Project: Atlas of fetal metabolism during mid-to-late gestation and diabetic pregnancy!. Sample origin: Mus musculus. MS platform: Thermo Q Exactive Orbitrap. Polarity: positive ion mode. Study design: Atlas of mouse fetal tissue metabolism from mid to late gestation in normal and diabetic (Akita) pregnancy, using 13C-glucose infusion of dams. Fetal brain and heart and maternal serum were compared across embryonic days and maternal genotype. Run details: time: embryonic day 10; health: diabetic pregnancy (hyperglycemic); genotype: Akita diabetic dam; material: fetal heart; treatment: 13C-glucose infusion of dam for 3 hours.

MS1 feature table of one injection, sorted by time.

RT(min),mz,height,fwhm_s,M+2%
15.74,677.8137,8.0e3,14,-
15.79,758.8208,1.0e5,27,-
15.79,926.7859,8.2e4,27,-
15.79,780.8026,3.9e4,24,-
15.79,579.8652,3.6e4,27,-
15.79,843.3047,2.8e4,20,-
15.79,675.3400,2.3e4,20,-
15.79,759.3224,2.2e4,24,-
15.79,142.0056,2.2e4,113,-
15.79,833.7839,2.1e4,20,-
15.79,633.3490,2.0e4,24,-
15.79,658.7736,1.5e4,27,-
15.79,969.2788,1.5e4,17,-
15.79,216.0665,8.5e3,82,-
15.85,842.8037,1.1e5,24,-
15.85,705.8388,8.5e4,27,-
15.85,906.7763,8.4e4,24,-
15.85,685.8298,7.9e4,27,-
15.85,727.8207,7.8e4,27,-
15.85,769.8115,7.6e4,24,-
15.85,590.8563,7.5e4,27,-
15.85,811.8030,6.9e4,27,-
15.85,601.8472,5.8e4,27,-
15.85,937.7765,5.7e4,24,-
15.85,696.8207,4.4e4,27,-
15.85,864.7847,3.8e4,20,-
15.85,979.7684,3.6e4,20,-
15.85,927.2868,2.7e4,20,-
15.85,804.7581,2.6e4,27,-
15.85,928.7572,2.6e4,20,-
15.85,623.8289,2.4e4,24,-
15.85,749.8021,2.4e4,20,-
15.85,801.3131,2.3e4,20,-
15.85,875.7767,2.2e4,17,-
15.85,917.7663,2.2e4,20,-
15.85,938.2768,2.1e4,13,-
15.85,539.8469,2.0e4,20,-
15.85,885.2953,2.0e4,20,-
15.85,854.2960,1.9e4,20,-
15.85,812.3039,1.5e4,20,-
15.85,497.8558,1.2e4,20,-
15.85,602.3484,1.1e4,20,-
15.85,739.3127,1.0e4,13,-
15.85,392.2873,8.9e3,41,-
15.91,884.7947,1.9e5,24,-
15.91,128.9157,1.3e5,24,-
15.91,674.8387,1.2e5,27,-
15.91,738.8114,1.2e5,27,-
15.91,968.7772,1.2e5,24,-
15.91,822.7941,1.0e5,24,-
15.91,643.8384,8.5e4,27,-
15.91,663.8476,8.1e4,27,-
15.91,698.7937,7.6e4,31,-
15.91,853.7944,7.5e4,24,-
15.91,621.8566,7.3e4,27,-
15.91,747.8302,6.9e4,27,-
15.91,895.7856,6.7e4,24,-
15.91,128.9671,6.3e4,13,-
15.91,789.8213,5.6e4,24,-
15.91,873.8035,4.4e4,24,-
15.91,760.7936,4.4e4,24,-
15.91,831.8123,4.3e4,24,-
15.91,168.9713,4.2e4,27,-
15.91,946.7958,3.8e4,24,-
15.91,782.7764,3.6e4,34,-
15.91,559.8562,3.6e4,24,-
15.91,990.7579,3.3e4,24,-
15.91,665.8201,3.3e4,20,-
15.91,915.7954,3.3e4,20,-
15.91,234.8794,3.1e4,20,-
15.91,707.8114,2.7e4,20,-
15.91,948.7663,2.6e4,24,-
15.91,957.7862,2.4e4,17,-
15.91,717.3310,2.3e4,24,-
15.91,528.8556,2.3e4,24,-
15.91,728.3221,2.1e4,17,-
15.91,261.1210,2.0e4,209,-
15.91,791.7934,2.0e4,20,-
15.91,581.8381,1.9e4,24,-
15.91,234.9592,1.6e4,20,-
15.91,405.1997,1.5e4,24,-
15.91,959.7584,1.4e4,17,-
15.91,790.3224,1.3e4,13,-
15.91,88.9785,1.1e4,17,-
15.91,82.0269,1.1e4,24,-
15.91,907.2775,9.3e3,20,-
15.96,654.8295,2.0e5,27,-
15.96,208.9386,2.0e5,20,-
15.96,778.8301,1.4e5,24,-
15.96,508.8469,1.2e5,24,-
15.96,676.8114,1.2e5,31,-
15.96,592.8288,1.2e5,27,-
15.96,147.9981,1.1e5,24,-
15.96,486.8389,9.4e4,27,-
15.96,552.8107,8.3e4,31,-
15.96,530.8296,7.6e4,27,-
15.96,614.8114,7.5e4,27,-
15.96,862.8132,5.7e4,27,-
15.96,186.9567,4.9e4,20,-
15.96,89.1079,4.3e4,210,-
15.96,180.9640,4.2e4,27,-
15.96,104.0087,4.1e4,24,-
15.96,636.7937,3.9e4,27,-
15.96,212.0328,3.6e4,24,-
15.96,612.8381,3.5e4,24,-
15.96,314.9026,3.0e4,17,-
15.96,190.9540,2.7e4,17,-
15.96,517.8652,2.6e4,20,-
15.96,945.7622,2.4e4,20,-
15.96,720.7754,2.3e4,31,-
15.96,228.9511,2.2e4,68,-
15.96,592.8021,2.1e4,27,-
15.96,166.9750,2.1e4,24,-
15.96,70.3159,2.1e4,20,-
15.96,664.3489,1.9e4,20,-
15.96,770.3129,1.8e4,20,-
15.96,79.6472,1.7e4,20,-
15.96,72.0815,1.3e4,154,-
16.01,128.9142,1.6e5,24,-
16.01,105.0427,1.2e5,24,-
16.01,128.9472,7.1e4,20,-
16.01,128.9713,6.7e4,13,-
16.01,128.9742,5.9e4,13,-
16.01,140.9715,5.3e4,75,-
16.01,766.8075,4.9e4,17,-
16.01,724.8163,4.3e4,17,-
16.01,808.7987,3.7e4,17,-
16.01,777.7986,3.6e4,13,-
16.01,819.7890,3.4e4,10,-
16.01,651.8260,3.3e4,13,-
16.01,903.7713,3.1e4,13,-
16.01,211.9518,3.0e4,20,-
16.01,861.7808,2.9e4,17,-
16.01,693.8161,2.8e4,10,-
16.01,934.7720,2.7e4,20,-
16.01,671.8342,2.6e4,20,-
16.01,892.7809,2.5e4,13,-
16.01,128.9436,2.3e4,17,-
16.01,168.9764,2.2e4,17,-
16.01,209.9726,2.1e4,17,-
16.01,128.9629,2.1e4,27,-
16.01,735.8064,2.0e4,17,-
16.01,184.9614,1.6e4,79,-
16.01,168.9593,1.4e4,13,-
16.07,128.9382,1.8e5,24,-
16.07,648.8217,1.1e5,17,-
16.07,732.8033,9.6e4,17,-
16.07,816.7860,7.0e4,17,-
16.07,900.7689,4.8e4,14,-
16.07,128.9338,4.6e4,27,-
16.07,682.8245,4.1e4,13,-
16.07,640.8343,4.1e4,13,-
16.07,524.8209,3.9e4,17,-
16.07,838.7673,2.9e4,14,-
16.07,754.7856,2.9e4,14,-
16.07,713.8254,2.7e4,17,-
16.07,598.8429,2.7e4,13,-
16.07,502.8125,2.3e4,14,-
16.07,84.9118,2.0e4,20,-
16.13,374.8924,2.0e5,21,-
16.13,268.9021,1.8e5,21,-
16.13,418.8565,1.4e5,17,-
16.13,564.8392,1.3e5,17,-
16.13,480.8568,1.2e5,17,-
16.13,396.8484,1.0e5,17,-
16.13,502.8388,9.2e4,17,-
16.13,458.8747,8.3e4,21,-
16.13,626.8395,8.2e4,17,-
16.13,440.8386,7.6e4,17,-
16.13,710.8215,7.1e4,17,-
16.13,586.8209,6.9e4,17,-
16.13,670.8030,6.5e4,17,-
16.13,146.1652,6.0e4,373,-
16.13,462.8202,5.9e4,17,-
16.13,794.8044,3.7e4,17,-
16.13,292.8820,3.6e4,21,-
16.13,692.7845,3.5e4,14,-
16.13,630.7867,3.4e4,21,-
16.13,336.8714,3.3e4,17,-
16.13,714.7689,2.9e4,14,-
16.13,230.9080,2.7e4,17,-
16.13,729.7955,1.6e4,24,-
16.13,584.7587,1.5e4,28,-
16.13,228.0067,1.4e4,28,-
16.19,558.8311,1.4e5,21,-
16.19,372.8296,9.8e4,24,-
16.19,580.8131,9.3e4,17,-
16.19,664.7951,6.1e4,17,-
16.19,434.8303,6.0e4,24,-
16.19,748.7772,5.8e4,14,-
16.19,518.8127,5.3e4,17,-
16.19,224.9125,5.2e4,66,-
16.19,642.8124,5.0e4,21,-
16.19,726.7944,5.0e4,17,-
16.19,412.8225,4.9e4,17,-
16.19,686.7770,4.3e4,14,-
16.19,456.8126,4.0e4,14,-
16.19,848.7337,3.6e4,14,-
16.19,478.7945,3.5e4,17,-
16.19,540.7950,2.9e4,14,-
16.19,560.8296,2.1e4,14,-
16.19,932.7176,2.1e4,10,-
16.19,730.7434,1.9e4,14,-
16.19,374.8275,1.6e4,35,-
16.19,562.7782,1.4e4,24,-
16.19,78.9750,1.1e4,24,-
16.25,244.8837,2.1e5,21,-
16.25,306.8839,1.9e5,21,-
16.25,350.8478,1.9e5,24,-
16.25,412.8483,1.4e5,24,-
16.25,80.9544,1.2e5,28,-
16.25,390.8662,8.3e4,24,-
16.25,596.7867,7.3e4,35,-
16.25,144.9072,6.1e4,21,-
16.25,474.8487,5.9e4,21,-
16.25,496.8307,5.9e4,21,-
16.25,284.8760,5.7e4,24,-
16.25,680.7690,4.9e4,35,-
16.25,330.8635,4.7e4,21,-
16.25,512.8047,4.6e4,24,-
16.25,144.8808,4.4e4,28,-
16.25,308.8559,3.8e4,21,-
16.25,764.7512,3.8e4,31,-
16.25,246.8818,3.6e4,17,-
16.25,144.9323,3.2e4,31,-
16.25,494.7682,3.0e4,31,-
16.25,658.7864,2.9e4,31,-
16.25,124.9439,2.9e4,28,-
16.25,618.7681,2.7e4,31,-
16.25,742.7688,2.6e4,21,-
16.25,352.8454,2.6e4,24,-
16.25,144.9200,2.6e4,24,-
16.25,702.7507,2.3e4,35,-
16.25,472.7870,2.2e4,34,-
16.25,556.7683,2.0e4,28,-
16.25,272.0327,2.0e4,41,-
16.25,948.6888,1.8e4,28,-
16.25,78.9487,1.7e4,21,-
16.25,78.9638,1.6e4,24,-
16.25,640.7499,1.5e4,28,-
16.25,78.9378,1.4e4,27,-
16.25,724.7328,1.4e4,31,-
16.25,830.7012,1.2e4,28,-
16.25,682.7676,1.2e4,28,-
16.25,669.7771,1.1e4,28,-
16.25,886.6884,1.1e4,28,-
16.25,772.7358,1.1e4,24,-
16.30,344.8397,1.9e5,21,-
16.30,322.8578,1.4e5,17,-
16.30,322.8320,1.3e5,24,-
16.30,366.8217,1.2e5,27,-
16.30,574.8049,1.1e5,27,-
16.30,428.8221,9.4e4,27,-
16.30,284.8375,8.1e4,21,-
16.30,444.7960,7.0e4,21,-
16.30,79.9903,6.2e4,24,-
16.30,490.8225,5.5e4,21,-
16.30,406.8403,5.3e4,21,-
16.30,388.8035,4.9e4,41,-
16.30,262.8557,4.9e4,21,-
16.30,696.7427,4.3e4,31,29
16.30,346.8376,4.3e4,21,-
16.30,288.0067,3.9e4,55,-
16.30,144.9446,3.9e4,28,-
16.30,450.8041,3.8e4,34,-
16.30,428.7970,3.4e4,28,-
16.30,534.7863,3.3e4,31,-
16.30,780.7252,3.2e4,31,-
16.30,674.7599,3.0e4,21,-
16.30,528.7785,2.9e4,17,-
16.30,718.7248,2.9e4,31,-
16.30,576.8033,2.7e4,24,-
16.30,222.9018,2.6e4,17,-
16.30,592.7769,2.6e4,21,-
16.30,198.9229,2.5e4,55,-
16.30,880.6816,2.4e4,24,-
16.30,864.7081,2.3e4,28,-
16.30,324.8299,2.3e4,21,-
16.30,368.8196,2.3e4,24,-
16.30,430.8199,2.1e4,34,-
16.30,758.7420,1.9e4,24,-
16.30,654.7515,1.9e4,17,-
16.30,384.7934,1.9e4,17,-
16.30,488.7604,1.8e4,24,-
16.30,802.7085,1.7e4,31,-
16.30,340.8041,1.4e4,14,-
16.30,656.7240,1.4e4,31,-
16.30,635.7728,1.3e4,24,-
16.30,643.7601,1.2e4,28,-
16.30,408.8381,1.1e4,14,-
16.30,727.7417,9.4e3,21,-
16.30,684.7174,9.0e3,24,-
16.36,96.9282,1.7e5,21,-
16.36,298.8133,1.3e5,17,-
16.36,218.8659,9.0e4,21,-
16.36,590.7788,7.5e4,24,-
16.36,360.8136,7.4e4,21,-
16.36,276.8315,5.9e4,14,-
16.36,612.7607,5.6e4,38,-
16.36,382.7957,5.5e4,21,-
16.36,300.8114,4.3e4,14,-
16.36,606.7525,4.2e4,17,-
16.36,140.9176,4.1e4,21,-
16.36,238.8756,4.0e4,17,-
16.36,338.8057,4.0e4,21,-
16.36,338.8318,4.0e4,14,-
16.36,712.7167,3.6e4,17,-
16.36,796.6988,3.6e4,21,-
16.36,243.9805,3.5e4,52,-
16.36,232.8418,3.4e4,14,-
16.36,324.8556,3.4e4,21,-
16.36,628.7346,3.2e4,21,-
16.36,506.7964,3.1e4,21,-
16.36,422.8139,2.9e4,14,-
16.36,734.6988,2.8e4,21,-
16.36,164.8977,2.5e4,21,-
16.36,550.7598,2.5e4,21,-
16.36,160.8470,2.4e4,24,-
16.36,466.7784,2.3e4,21,-
16.36,160.9554,2.2e4,28,-
16.36,180.8715,2.2e4,14,-
16.36,650.7167,2.2e4,14,-
16.36,812.6726,2.1e4,14,-
16.36,277.0947,2.1e4,66,-
16.36,404.7774,2.0e4,21,-
16.36,362.8114,2.0e4,17,-
16.36,634.7426,1.9e4,34,-
16.36,728.6907,1.8e4,14,-
16.36,614.7591,1.8e4,24,-
16.36,446.7942,1.8e4,17,-
16.36,690.7340,1.7e4,21,-
16.36,278.8296,1.5e4,14,-
16.36,662.7352,1.5e4,28,-
16.36,818.6816,1.4e4,31,-
16.36,714.7153,1.3e4,38,-
16.36,232.0403,1.3e4,55,-
16.36,798.6981,1.2e4,14,-
16.36,964.6628,1.2e4,24,-
16.36,390.8015,1.2e4,41,-
16.36,693.7372,1.1e4,24,-
16.36,647.7642,1.1e4,24,-
16.36,677.7636,1.1e4,28,-
16.36,604.7730,1.0e4,31,-
16.36,750.6724,1.0e4,41,-
16.36,651.7459,9.6e3,38,-
16.36,918.6368,9.1e3,14,-
16.36,882.6790,8.4e3,28,-
16.36,130.9519,8.1e3,14,-
16.36,749.7240,7.8e3,21,-
16.36,756.6788,7.7e3,28,-
16.42,112.9801,7.5e4,35,-
16.42,160.8804,3.0e4,14,-
16.42,144.9747,2.8e4,34,-
16.42,160.9250,2.6e4,28,-
16.42,774.7156,1.5e4,17,-
16.42,715.7198,1.0e4,24,-
16.47,152.9722,2.8e4,41,-
16.47,89.0691,2.4e4,28,-
16.47,657.7544,8.8e3,21,-
16.53,203.9557,5.9e3,14,-
16.59,212.0151,1.5e4,67,-
16.59,192.9649,1.4e4,34,-
16.59,402.8820,1.0e4,14,-
16.59,258.9363,8.4e3,14,-
16.71,212.1156,6.0e3,64,-
16.76,344.8547,6.3e3,28,-
16.76,224.1283,4.7e3,68,-
16.82,212.1358,6.9e3,32,-
16.82,528.7412,6.8e3,24,-
16.82,530.7773,5.4e3,14,-
16.82,184.0731,5.1e3,71,-
16.82,432.2376,4.8e3,100,-
16.88,298.8133,1.0e5,21,-
16.88,360.8136,6.4e4,21,-
16.88,276.8315,5.7e4,18,-
16.88,606.7528,3.9e4,21,-
16.88,338.8318,3.2e4,21,-
16.88,460.7700,3.0e4,21,-
16.88,300.8114,2.6e4,24,-
16.88,376.7874,2.5e4,18,-
16.88,622.7264,2.1e4,21,-
16.88,314.7873,2.1e4,18,-
16.88,644.7085,2.0e4,21,-
16.88,522.7709,2.0e4,21,-
16.88,362.8116,1.8e4,21,-
16.88,398.7708,1.7e4,21,-
16.88,544.7526,1.7e4,21,-
16.88,278.8297,1.6e4,21,-
16.88,257.1522,1.2e4,17,-
16.88,354.7798,1.2e4,18,-
16.88,462.7686,1.1e4,18,-
16.88,624.7250,1.0e4,14,-
16.88,706.7081,9.9e3,14,-
16.88,744.6636,9.8e3,14,-
16.88,482.7525,9.5e3,17,-
16.88,646.7065,8.6e3,14,-
16.88,560.7256,8.3e3,14,-
16.88,420.7518,8.2e3,14,-
16.88,180.8716,8.0e3,18,-
16.88,340.8048,7.8e3,14,-
